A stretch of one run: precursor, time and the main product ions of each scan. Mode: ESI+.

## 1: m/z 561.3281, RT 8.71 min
87.0141,0.16 113.1342,0.16 117.0903,0.08 137.1076,0.09 139.1078,0.08 173.1556,0.08 175.0945,0.06 204.1541,0.08 235.2420,0.12 267.2607,0.10 282.2799,0.11 289.1925,0.10 310.3100,0.19 310.9767,0.07 315.1854,0.11 323.0738,0.06 367.0435,0.07 395.2825,0.07 422.9150,0.09 457.2710,0.06 469.3146,0.08 496.8250,0.10 532.4573,0.09 543.4863,0.06 559.2666,0.08 559.3896,1.00 559.5120,0.06 559.5439,0.07

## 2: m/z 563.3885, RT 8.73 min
81.0322,0.09 87.0434,0.12 103.0730,0.10 117.0897,0.32 135.1215,0.09 145.1033,0.11 146.1096,0.10 175.1264,0.18 186.1226,0.10 231.1415,0.09 244.1647,0.09 270.1866,0.10 282.2795,1.00 302.2062,0.13 310.3081,0.68 385.3392,0.10 393.1638,0.11 394.1706,0.12 418.2831,0.11 420.7807,0.08 515.3139,0.09 545.3604,0.08 549.5712,0.13 560.5028,0.09 561.1337,0.08 561.3246,0.44 561.3917,0.10 563.3900,0.18

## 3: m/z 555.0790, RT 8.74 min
87.0477,0.11 99.0806,0.07 101.0547,0.12 101.0970,0.14 115.0737,0.13 117.0686,0.08 117.0900,0.56 137.1095,0.07 163.1379,0.08 175.1352,0.33 186.1249,0.14 214.1344,0.07 227.2010,0.12 233.1768,0.36 244.1653,0.20 268.2471,0.07 273.1872,0.08 302.7006,0.08 320.2312,0.09 331.2306,0.12 351.2360,0.08 389.2531,0.22 390.7056,0.07 418.3003,0.08 429.2607,0.11 431.3634,0.07 505.2932,0.07 553.4100,1.00

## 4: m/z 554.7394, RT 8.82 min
81.0305,0.38 101.0577,0.17 101.1000,0.17 117.0904,1.00 133.0856,0.14 137.1031,0.12 154.0854,0.08 156.1382,0.08 158.1291,0.08 175.1337,0.51 186.1206,0.13 187.1318,0.10 189.1738,0.13 204.1505,0.10 208.0670,0.08 215.1438,0.36 233.1722,0.28 240.8432,0.08 244.1582,0.14 255.2399,0.09 270.7113,0.08 282.2807,0.08 291.2195,0.10 292.2123,0.08 313.2008,0.20 320.2332,0.12 387.2463,0.11 505.3465,0.10

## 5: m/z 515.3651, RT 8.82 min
81.0298,0.31 98.9848,1.00 107.9647,0.40 170.0847,0.29 171.1436,0.29 173.0997,0.48 175.1347,0.25 251.0472,0.53 284.2614,0.28 357.4208,0.21 437.1685,0.24 457.2933,0.35 459.0360,0.30 469.3291,0.23 475.2896,0.25 494.3794,0.20 496.4867,0.49 497.4786,0.26 512.3934,0.25 513.4346,0.21 513.5066,0.39

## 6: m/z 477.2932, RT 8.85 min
85.0983,0.06 87.0425,0.09 98.9831,1.00 100.9891,0.04 253.0417,0.06 254.0524,0.05 267.1730,0.14 268.0240,0.04 268.1691,0.06 307.1098,0.05 309.1011,0.26 313.1584,0.04 327.1232,0.10 361.2385,0.04 362.4250,0.06 363.1737,0.06 365.1700,0.25 366.1711,0.05 419.2307,0.06 421.2314,0.18 422.2293,0.10 430.2938,0.04 435.3597,0.09 436.3602,0.11 437.7408,0.05 440.2505,0.04 461.3342,0.04 475.2848,0.06

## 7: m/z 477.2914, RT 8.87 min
85.1034,0.03 98.9833,1.00 99.9847,0.04 116.9947,0.03 160.9752,0.02 205.2383,0.03 223.1303,0.03 245.0444,0.03 252.1864,0.03 267.1794,0.21 268.1673,0.03 307.1136,0.03 307.1891,0.03 309.1023,0.06 328.1179,0.03 359.2514,0.03 365.1670,0.06 366.1624,0.03 385.1502,0.03 416.1920,0.04 419.2338,0.07 428.2614,0.03 430.2774,0.02 435.3510,0.17 436.3622,0.04 463.0479,0.03 474.3165,0.07 475.2927,0.05

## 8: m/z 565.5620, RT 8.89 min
77.0615,0.05 87.0449,0.09 108.0879,0.10 115.0749,0.06 117.0923,0.37 118.0869,0.05 146.1046,0.05 157.1189,0.07 175.1313,0.07 186.1263,0.09 233.1808,0.08 252.1555,0.06 281.2931,0.14 282.2793,0.73 283.2872,0.12 299.0533,0.06 299.3040,0.21 309.3256,0.19 310.3105,0.87 313.2701,0.08 320.2375,0.06 327.3451,0.09 437.2814,0.06 496.3167,0.06 529.5078,0.06 563.3571,0.06 563.4862,0.06 565.5671,1.00

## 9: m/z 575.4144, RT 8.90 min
81.0329,0.11 101.0938,0.10 115.0744,0.08 115.1133,0.11 117.0905,1.00 118.0934,0.09 135.0984,0.09 141.0769,0.09 157.0980,0.09 159.1196,0.11 167.0552,0.09 175.1320,0.78 186.1248,0.08 191.1740,0.08 204.1548,0.09 215.1478,0.18 233.1749,0.18 244.1717,0.11 270.7144,0.13 293.2044,0.09 313.1990,0.11 331.2004,0.08 398.2829,0.09 407.3107,0.13 421.8062,0.08 423.3069,0.10 573.3628,0.13 575.4113,0.38

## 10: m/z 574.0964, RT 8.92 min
81.0333,0.15 87.0430,0.30 115.0746,0.15 117.0936,1.00 133.0842,0.09 134.1052,0.09 161.1289,0.10 175.1297,0.70 176.1359,0.19 177.1327,0.11 186.1223,0.39 186.1492,0.12 195.8011,0.10 215.1478,0.37 221.1507,0.11 231.1543,0.09 233.1759,0.40 236.9247,0.12 240.8357,0.10 262.2008,0.19 291.2101,0.09 302.2014,0.19 360.2474,0.12 532.0565,0.09 559.5039,0.10 570.2993,0.11 572.0314,0.21 572.4284,0.10

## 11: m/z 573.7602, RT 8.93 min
81.0304,0.18 87.0431,0.34 99.0802,0.16 108.0783,0.12 117.0889,1.00 140.9943,0.09 157.1196,0.10 175.1308,0.50 185.1201,0.10 186.1239,0.34 193.8891,0.09 199.1254,0.07 200.0376,0.09 215.1435,0.26 233.1709,0.37 243.1748,0.07 244.1647,0.26 260.1853,0.08 273.1772,0.10 273.6996,0.09 288.8708,0.08 291.2187,0.17 306.1728,0.08 311.2923,0.09 313.2036,0.08 407.3077,0.12 472.3200,0.08 546.4017,0.12

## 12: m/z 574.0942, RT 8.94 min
81.0311,0.29 87.0428,0.06 99.0807,0.15 117.0904,1.00 118.0997,0.09 147.0668,0.05 157.1055,0.13 175.1328,0.58 186.1253,0.24 195.8125,0.06 204.1244,0.05 215.1444,0.38 233.1739,0.34 234.1820,0.07 235.1648,0.07 244.1662,0.13 253.1920,0.05 273.1763,0.10 274.1913,0.05 291.2170,0.13 313.2007,0.08 349.2558,0.07 354.3145,0.05 360.2494,0.06 428.0046,0.07 559.4623,0.06 570.8868,0.08 571.0477,0.05

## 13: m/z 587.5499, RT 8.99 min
87.0441,0.03 118.0907,0.03 173.0721,0.04 175.1316,0.05 205.1540,0.06 223.1977,0.02 229.1441,0.02 242.9478,0.03 257.2490,0.03 263.2597,0.02 271.9680,0.02 293.1927,0.03 306.2050,0.03 308.2060,0.02 310.3121,0.03 313.1946,0.05 329.3093,0.05 352.2510,0.03 393.9594,0.04 421.1533,0.03 423.3260,0.03 429.9922,0.04 437.2381,0.03 470.0668,0.03 488.2925,0.03 551.4540,0.03 558.0175,0.06 587.5538,1.00

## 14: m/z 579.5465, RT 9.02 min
81.0301,0.60 102.9539,0.21 115.0717,0.37 117.0911,0.38 147.1192,0.33 186.1292,0.23 227.1985,0.29 235.1951,0.29 242.1806,0.20 249.2286,0.27 279.2767,0.31 282.2832,0.49 299.3062,0.29 310.3223,0.22 324.3035,0.42 325.2932,0.33 331.2030,0.30 334.2479,0.23 341.3127,0.39 349.2636,0.29 389.2491,0.30 418.3077,0.30 447.2892,0.35 463.8069,0.23 493.2944,0.22 556.4031,0.24 576.4102,0.39 579.5398,1.00

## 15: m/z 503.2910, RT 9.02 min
118.9946,0.10 167.0313,0.09 175.1347,0.15 187.1532,0.09 189.1157,0.11 190.0807,0.09 190.9048,0.07 210.0739,0.09 222.1071,0.07 271.1587,0.09 371.2358,0.09 399.2364,0.17 417.3351,0.08 457.2837,0.15 458.2737,0.11 477.4075,0.06 500.2927,0.06 500.8862,0.06 501.2989,0.19 501.3671,0.24 501.5070,0.06 503.2852,1.00

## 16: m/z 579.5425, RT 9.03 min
81.0305,1.00 101.0953,0.37 117.0895,0.94 119.0853,0.39 157.1251,0.38 186.1234,0.87 215.1477,0.40 227.2011,0.76 255.2292,0.55 256.2356,0.54 274.7004,0.43 282.2755,0.75 296.2683,0.87 310.3131,0.58 311.3021,0.47 331.2105,0.68 341.3106,0.41 342.3148,0.44 351.2233,0.36 438.8021,0.48 447.2587,0.40 447.8165,0.36 477.3241,0.41 487.3294,0.48 561.4851,0.46 563.5484,0.58 577.3840,0.60 579.5402,0.78

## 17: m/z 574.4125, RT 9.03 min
81.0312,0.19 87.0436,0.13 99.0771,0.23 115.0743,0.23 117.0905,1.00 118.0929,0.21 123.1115,0.11 146.1111,0.20 175.1310,0.42 180.8916,0.09 186.1257,0.35 196.1362,0.09 204.1627,0.11 215.1487,0.45 227.1984,0.10 233.1824,0.31 255.1626,0.10 255.9911,0.09 273.1860,0.09 281.2918,0.12 291.2129,0.16 292.2127,0.09 302.2027,0.16 561.3686,0.09 571.4091,0.13 571.4427,0.10 572.0284,0.16 572.4329,0.15

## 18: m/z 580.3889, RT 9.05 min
81.0292,0.22 99.0816,0.11 103.0336,0.12 117.0916,0.34 176.1357,0.11 178.9158,0.11 186.1226,0.22 235.1647,0.12 248.1445,0.12 281.2464,0.11 282.1916,0.11 282.2865,0.25 283.2590,0.10 296.2610,0.22 297.2937,0.18 301.2099,0.12 323.3021,0.21 324.2886,0.36 330.8826,0.13 397.7779,0.12 496.3239,0.16 502.8823,0.11 545.3688,0.13 554.8283,0.11 564.5434,0.15 578.3531,0.11 578.4799,0.15 580.3957,1.00

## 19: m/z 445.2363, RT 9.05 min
85.0999,0.21 91.0540,0.21 149.0246,0.42 162.0925,0.15 209.1482,0.14 213.1594,0.17 333.1534,0.17 346.8076,0.11 382.2327,0.17 399.2246,0.19 416.3929,0.12 438.8838,0.19 443.3381,1.00

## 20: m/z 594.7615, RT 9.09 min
81.0286,0.11 87.0427,0.37 99.0791,0.09 115.0784,0.09 117.0891,1.00 137.1113,0.10 166.1337,0.10 175.1299,0.50 204.1520,0.17 215.1408,0.14 233.1757,0.37 234.1817,0.10 240.8361,0.10 244.1644,0.11 262.1898,0.10 291.2211,0.11 296.2444,0.09 299.7294,0.10 302.2097,0.20 310.3109,0.32 311.3123,0.11 327.3344,0.08 328.3645,0.08 349.2462,0.11 355.0737,0.09 371.2279,0.10 389.2487,0.09 512.3797,0.09

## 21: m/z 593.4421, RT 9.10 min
81.0304,0.17 87.0436,0.15 99.0815,0.21 100.0808,0.13 101.0951,0.21 108.0856,0.19 115.0749,0.41 117.0904,1.00 146.1134,0.19 157.0439,0.13 157.0939,0.12 157.1108,0.15 175.1316,0.59 176.1495,0.12 186.1235,0.51 204.1514,0.34 215.1510,0.20 233.1818,0.51 244.1666,0.47 273.1619,0.20 291.2234,0.22 299.0601,0.19 310.3083,0.54 349.2607,0.20 355.0651,0.15 545.3506,0.13 590.3560,0.13 591.3915,0.13

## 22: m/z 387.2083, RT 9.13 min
97.0313,0.44 97.0631,0.30 222.1116,0.30 225.0339,0.52 295.1729,0.58 330.3340,0.34 341.1711,0.30 341.1977,0.95 385.2505,1.00 385.2853,0.61 385.3543,0.30

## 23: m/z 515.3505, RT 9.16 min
81.0323,0.08 84.0434,0.08 95.0846,0.04 98.9775,0.12 105.0697,0.07 117.0921,0.06 125.9530,0.08 157.1215,0.07 184.8885,0.05 195.1189,0.06 251.0791,0.05 253.2002,0.05 256.2766,0.08 258.1024,0.06 267.1741,0.10 277.2211,0.05 283.2607,0.05 359.1958,0.04 397.2688,0.06 400.6841,0.08 435.3631,0.06 436.3802,0.07 505.2432,0.07 512.5068,0.15 513.3450,0.06 513.4216,0.06 513.4868,0.05 515.3566,1.00

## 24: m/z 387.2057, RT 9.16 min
86.0950,0.17 89.0568,0.15 117.0878,0.18 147.1141,0.15 149.1271,0.15 167.0570,0.11 202.9078,0.14 223.0698,0.14 272.1361,0.10 296.3319,0.12 303.2978,0.11 324.2396,0.13 327.1786,0.23 327.9146,0.21 334.8286,0.18 339.3436,0.21 340.3406,0.12 341.1937,0.51 343.2645,0.17 385.1893,0.18 385.2579,1.00 385.3006,0.21

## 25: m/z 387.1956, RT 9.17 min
153.1288,0.07 211.2016,0.10 225.0338,0.12 271.1247,0.07 339.3413,0.14 341.0750,0.07 341.1925,0.18 385.2712,0.08 385.3058,0.14 387.1979,1.00

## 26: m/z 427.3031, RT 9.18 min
84.0443,0.06 109.0904,0.08 124.0940,0.12 151.0715,0.07 159.0815,0.06 161.1339,0.08 165.0905,0.06 173.1349,0.10 174.1089,0.08 177.0938,0.06 219.1244,0.09 221.0522,0.12 234.2235,0.05 241.8503,0.06 251.0986,0.05 289.0692,0.08 293.2058,0.09 355.3050,0.07 390.2046,0.07 407.3888,0.06 412.3110,0.08 424.4980,0.09 425.1712,0.06 425.3231,0.05 425.3760,0.06 425.4964,0.06 427.3055,1.00

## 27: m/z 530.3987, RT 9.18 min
98.0689,0.09 104.9982,0.10 135.1174,0.10 137.0988,0.07 151.0787,0.11 158.9527,0.12 165.0876,0.38 166.1207,0.07 196.9603,0.05 206.1420,0.11 226.2533,0.06 227.1984,0.06 307.2344,0.10 365.0858,0.09 387.3188,0.07 402.3227,0.07 410.9974,0.05 430.3775,1.00 430.4247,0.09 431.3837,0.42 432.3821,0.12 485.2915,0.05 510.4523,0.08 510.4865,0.10 527.3274,0.06 528.4498,0.09 528.4939,0.06

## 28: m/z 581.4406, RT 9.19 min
87.0438,0.12 99.0714,0.06 123.1167,0.07 135.1122,0.07 190.9067,0.17 224.8560,0.06 228.2048,0.06 263.1875,0.05 270.9208,0.07 282.2799,0.14 284.2794,0.08 296.2503,0.07 299.2907,0.09 310.3061,0.11 313.2128,0.09 323.3002,0.09 325.2949,0.07 350.2702,0.09 353.1361,0.08 384.6734,0.10 412.2656,0.06 559.8750,0.08 562.4464,0.06 564.5495,0.08 579.3209,0.10 579.4601,0.06 579.5563,0.16 581.4431,1.00

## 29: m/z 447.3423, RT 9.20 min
117.0902,0.05 134.0857,0.06 135.0830,0.05 135.1159,0.07 137.0610,0.07 137.1426,0.05 141.1661,0.08 149.0244,0.30 150.0210,0.05 165.0558,0.10 167.0330,0.16 183.1779,0.05 184.8916,0.05 188.1221,0.07 189.1609,0.05 191.1108,0.06 205.1208,0.07 239.1183,0.05 255.2266,0.06 307.2398,0.06 393.2093,0.06 399.2357,0.15 400.2386,0.09 401.3065,0.05 403.7491,0.05 445.2411,1.00 445.3008,0.06 445.3368,0.12

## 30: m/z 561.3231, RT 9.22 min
87.0436,0.10 98.9780,0.05 124.0872,0.13 125.0735,0.08 175.1364,0.06 253.0463,0.07 281.2937,0.22 282.2762,1.00 283.2124,0.10 291.2130,0.05 299.3093,0.12 309.2656,0.08 309.3241,0.22 310.3098,0.99 311.3157,0.13 327.3340,0.15 341.1720,0.06 344.7699,0.06 369.2129,0.06 435.3835,0.06 457.2806,0.06 515.3129,0.08 547.3340,0.06 558.3674,0.09 558.4339,0.05 559.3799,0.92 559.5219,0.18 561.3293,0.92

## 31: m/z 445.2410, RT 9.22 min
135.0833,0.05 138.0573,0.07 139.0766,0.07 149.0261,0.25 175.1091,0.06 225.0399,0.06 227.1335,0.06 228.1374,0.10 329.1958,0.05 334.3123,0.08 353.2198,0.05 357.1852,0.06 399.2325,0.11 401.2510,0.09 407.0434,0.05 407.1245,0.06 428.3735,0.06 429.3709,0.10 443.2100,0.05 443.3177,0.47 445.2403,1.00

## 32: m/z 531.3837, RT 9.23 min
95.0461,0.06 98.0716,0.09 100.0753,0.08 137.0932,0.14 164.0821,0.12 165.0912,0.15 167.8595,0.04 176.0834,0.05 177.0874,0.08 189.0716,0.05 252.2516,0.05 336.9999,0.05 364.1721,0.06 381.7776,0.07 399.7976,0.06 427.3042,0.11 430.3828,0.70 431.3820,0.12 432.3801,0.08 435.3673,0.06 486.3568,0.05 497.3670,0.09 528.4237,0.08 529.2772,0.04 529.3864,0.04 531.3881,1.00

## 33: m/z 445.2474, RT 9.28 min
117.0867,0.09 139.0766,0.05 149.0203,0.06 177.1640,0.05 197.9980,0.06 225.0770,0.07 249.1767,0.08 252.1479,0.06 283.1527,0.07 341.0114,0.07 399.2156,0.05 400.2503,0.10 429.0854,0.05 443.2287,0.06 443.3304,1.00 443.4822,0.08

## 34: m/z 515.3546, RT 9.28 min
84.0425,0.22 98.9812,0.16 177.1096,0.12 181.9491,0.04 209.9194,0.04 215.1647,0.04 227.1986,0.04 256.2656,0.04 265.0872,0.04 266.9976,0.04 267.1768,0.04 273.2341,0.04 340.2073,0.05 345.1465,0.03 359.0234,0.05 372.9669,0.03 422.2707,0.03 434.2445,0.04 452.3495,0.03 454.8273,0.04 494.4205,0.03 509.0686,0.04 512.3856,0.04 512.4144,0.04 512.4680,0.04 512.5055,0.03 513.5504,0.03 515.3579,1.00

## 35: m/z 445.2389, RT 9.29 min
85.1018,0.08 95.0897,0.07 151.0763,0.05 205.1032,0.07 255.2295,0.07 399.2260,0.11 429.0981,0.06 443.3091,0.37 443.3355,0.47 445.2404,1.00

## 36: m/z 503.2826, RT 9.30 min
198.0805,0.05 209.1223,0.07 221.2278,0.05 223.0596,0.04 233.1704,0.07 293.2174,0.04 303.8244,0.04 338.2285,0.07 422.3614,0.06 457.2833,0.08 459.2784,0.05 485.1647,0.05 488.3114,0.05 501.2950,0.05 501.3308,0.20 501.3772,0.15 503.2827,1.00

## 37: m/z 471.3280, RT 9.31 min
121.0125,0.08 161.1280,0.08 296.2485,0.09 307.2225,0.08 322.2041,0.05 379.3182,0.09 408.2321,0.06 424.3211,0.05 436.4071,0.07 451.4164,0.07 468.2501,0.07 468.3093,0.06 468.3530,0.09 468.4183,0.06 468.5381,0.05 469.2640,0.06 469.3107,0.10 469.3918,0.12 471.3302,1.00

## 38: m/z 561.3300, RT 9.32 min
84.0379,0.05 98.9686,0.06 115.0750,0.05 117.0891,0.09 124.0847,0.18 157.1263,0.06 205.1929,0.05 224.2057,0.06 226.9487,0.04 279.3481,0.05 281.2936,0.19 282.2822,1.00 287.1409,0.05 299.3068,0.18 309.3259,0.19 310.3099,0.56 311.3148,0.05 329.2509,0.05 355.2113,0.05 373.8523,0.06 389.0857,0.06 499.4203,0.05 513.4091,0.08 515.2711,0.05 515.4692,0.05 559.3792,0.63 559.5189,0.11 561.3257,0.59

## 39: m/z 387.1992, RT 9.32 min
107.0841,0.08 225.0410,0.09 283.1650,0.09 330.3365,0.08 341.1947,0.11 342.1377,0.06 385.2575,0.62 385.3508,0.09 387.2005,1.00

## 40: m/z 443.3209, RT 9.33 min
83.0838,0.37 87.0447,1.00 121.0979,0.29 124.0808,0.68 153.0995,0.55 187.0396,0.43 226.0359,0.41 233.1753,0.32 253.1355,0.45 315.8808,0.75 405.9138,1.00 407.2163,0.48 424.3312,0.41 441.2839,0.80 441.3224,0.30 441.3725,0.41

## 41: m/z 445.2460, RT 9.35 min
80.9461,0.05 117.0894,0.04 121.1006,0.05 149.0245,0.04 149.0382,0.06 151.1457,0.07 163.1040,0.05 193.1203,0.06 225.0428,0.04 226.1161,0.04 275.0911,0.07 277.2335,0.06 315.0501,0.05 329.2279,0.09 341.1849,0.06 343.1622,0.04 384.0382,0.06 399.2294,0.06 399.3215,0.04 400.2410,0.04 400.3860,0.07 401.2474,0.04 427.2415,0.05 431.2284,0.04 443.0337,0.08 443.3323,0.83 443.6652,0.04 445.2413,1.00

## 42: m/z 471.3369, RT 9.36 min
93.0683,0.05 117.0871,0.05 124.1197,0.04 210.0486,0.06 220.8678,0.05 262.1445,0.05 267.1726,0.07 340.2514,0.07 408.9194,0.04 427.2734,0.05 441.1488,0.09 468.3797,0.04 468.4358,0.04 469.2550,0.10 469.3484,0.09 469.4428,0.06 471.3300,1.00

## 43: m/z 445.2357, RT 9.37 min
80.9446,0.07 149.0230,0.18 151.1104,0.06 201.0764,0.06 205.1934,0.06 221.2083,0.04 229.1590,0.05 306.0871,0.07 310.2928,0.04 315.2320,0.04 359.0237,0.04 399.2353,0.16 400.2369,0.05 417.0740,0.05 425.3538,0.04 427.7895,0.10 443.1070,0.08 443.2160,0.04 443.2447,0.05 443.3326,0.44 445.2390,1.00

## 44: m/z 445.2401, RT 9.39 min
111.1177,0.08 195.8235,0.17 203.0996,0.08 227.0616,0.06 248.8654,0.11 300.1589,0.06 303.2280,0.05 386.3636,0.09 399.1796,0.08 399.2501,0.09 426.2496,0.06 426.3521,0.07 442.3326,0.10 443.2956,0.30 443.3354,0.81 445.2415,1.00

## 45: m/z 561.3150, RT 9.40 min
87.0418,0.12 101.0842,0.06 124.0871,0.16 167.0708,0.05 226.1182,0.04 243.1188,0.05 245.2293,0.06 281.2900,0.10 282.2775,0.55 282.3096,0.10 295.1925,0.05 299.3072,0.05 310.3074,0.43 311.3056,0.08 327.3444,0.10 402.2011,0.04 436.3599,0.07 441.3065,0.05 457.2798,0.05 470.3125,0.04 481.5539,0.05 515.2827,0.05 522.5101,0.04 525.4841,0.05 559.2603,0.05 559.3816,0.91 559.5328,0.19 561.3228,1.00

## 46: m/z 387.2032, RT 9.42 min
193.1140,0.05 238.1901,0.04 246.9979,0.04 265.2296,0.06 266.2202,0.05 267.1044,0.03 286.1050,0.06 306.8821,0.04 339.3445,0.06 341.1827,0.04 346.9380,0.04 367.3422,0.05 385.1497,0.03 385.2171,0.08 385.2529,0.22 385.2983,0.14 385.3410,0.03 387.1991,1.00

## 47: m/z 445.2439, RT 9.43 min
117.0961,0.06 140.0471,0.05 149.0433,0.04 174.1044,0.05 177.1105,0.11 205.1188,0.06 274.9888,0.04 287.0946,0.04 296.3278,0.04 319.1030,0.03 341.1918,0.14 362.0497,0.05 367.3316,0.05 399.2348,0.11 400.2534,0.06 429.0806,0.04 443.2191,0.04 443.2643,0.12 443.2942,0.20 443.3389,0.74 445.2374,1.00

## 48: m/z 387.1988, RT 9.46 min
105.0666,0.05 149.0194,0.07 225.0415,0.09 249.1842,0.07 282.2673,0.10 317.0308,0.08 323.3114,0.05 341.1890,0.14 359.9945,0.07 372.2263,0.06 384.2947,0.06 385.2519,0.33 385.3021,0.17 387.1975,1.00

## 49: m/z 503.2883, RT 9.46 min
158.9636,0.35 195.0951,0.29 197.1338,0.41 200.9776,0.29 335.2053,0.34 336.1866,0.34 411.2629,0.27 437.2099,0.28 447.2611,0.28 457.2761,0.59 458.3095,0.29 461.0067,0.23 500.3559,0.29 501.3455,1.00

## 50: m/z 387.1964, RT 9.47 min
109.0647,0.08 169.0777,0.04 227.0411,0.06 237.1259,0.05 241.1924,0.09 259.2063,0.05 274.7984,0.05 339.3221,0.10 341.1960,0.06 385.2211,0.05 385.2562,0.16 385.3275,0.04 387.2008,1.00

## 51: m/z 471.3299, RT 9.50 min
121.1010,0.07 125.9359,0.04 132.9376,0.07 135.1133,0.06 185.1929,0.05 189.1637,0.05 200.0498,0.09 300.2970,0.09 306.8159,0.04 369.2406,0.09 409.3495,0.04 425.3112,0.08 450.4691,0.06 453.7774,0.05 468.3934,0.04 469.3123,0.07 469.3496,0.04 469.4248,0.07 469.7897,0.04 471.3305,1.00

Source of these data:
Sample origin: Homo sapiens
Acquired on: maXis
Study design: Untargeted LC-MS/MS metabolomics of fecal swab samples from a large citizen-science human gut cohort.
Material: feces
Clinical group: unhealthy (not otherwise specified)
Extract: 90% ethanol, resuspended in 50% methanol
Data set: AmericanGut3K dataset
